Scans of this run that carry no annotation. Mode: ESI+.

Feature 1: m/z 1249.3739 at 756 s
307.2667 5
309.2778 17
310.2860 3
1244.8617 3
1245.3746 19
1245.8726 22
1246.3741 14
1246.8571 6
1247.3824 5
1249.3735 100

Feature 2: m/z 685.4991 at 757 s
90.9758 3
617.5126 100
618.5134 32
619.5250 9
620.5189 3
682.5682 4

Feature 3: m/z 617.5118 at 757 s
477.9893 19
540.0062 45
558.0210 18
615.5784 97
617.5130 100

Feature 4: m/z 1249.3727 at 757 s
283.2632 4
307.2598 5
309.2779 15
310.2820 5
1244.8802 3
1245.3716 16
1245.8728 25
1246.3741 17
1246.8732 7
1247.4064 5
1249.3740 100

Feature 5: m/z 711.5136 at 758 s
90.9769 4
327.2249 4
643.5263 100
644.5325 50
645.5317 12
646.5358 3

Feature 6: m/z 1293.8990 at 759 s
307.2660 3
309.2798 13
310.2766 4
1002.6908 1
1290.9351 4
1291.4175 2
1291.9221 1
1293.9038 100

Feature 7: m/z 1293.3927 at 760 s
307.2648 3
309.2805 11
310.2801 3
441.3528 1
1290.9271 2
1291.4177 2
1293.3998 100

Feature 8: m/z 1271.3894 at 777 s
123.1175 1
307.2628 3
309.2779 9
310.2813 3
1236.3679 1
1267.3820 1
1268.4218 2
1268.9042 2
1269.3993 1
1271.3885 100

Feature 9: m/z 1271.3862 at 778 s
265.2509 1
307.2674 2
309.2795 10
310.2835 3
1200.8440 1
1201.3551 1
1267.8779 1
1268.4003 2
1268.9027 2
1269.3926 2
1271.3878 100

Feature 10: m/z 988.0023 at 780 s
265.2542 2
309.2780 11
310.2843 4
964.6663 3
965.3084 2
984.6660 2
988.0065 100

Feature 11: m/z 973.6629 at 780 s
309.2788 15
970.3235 6
971.6833 7
971.9969 10
973.6638 100

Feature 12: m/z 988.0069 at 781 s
215.9960 3
309.2807 12
310.2816 5
964.6550 2
986.3423 2
988.0034 100

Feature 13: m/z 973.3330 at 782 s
309.2789 18
310.2794 5
973.3340 100

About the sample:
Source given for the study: food metagenome
Acquired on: maXis
Sample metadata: material: choco orange snack; food source: complex; extract: ethanol-water (19:1); method: C18 reverse phase, positive ESI, maXis Impact HD
Project: GFOP - Food - Italy - Italy plate2
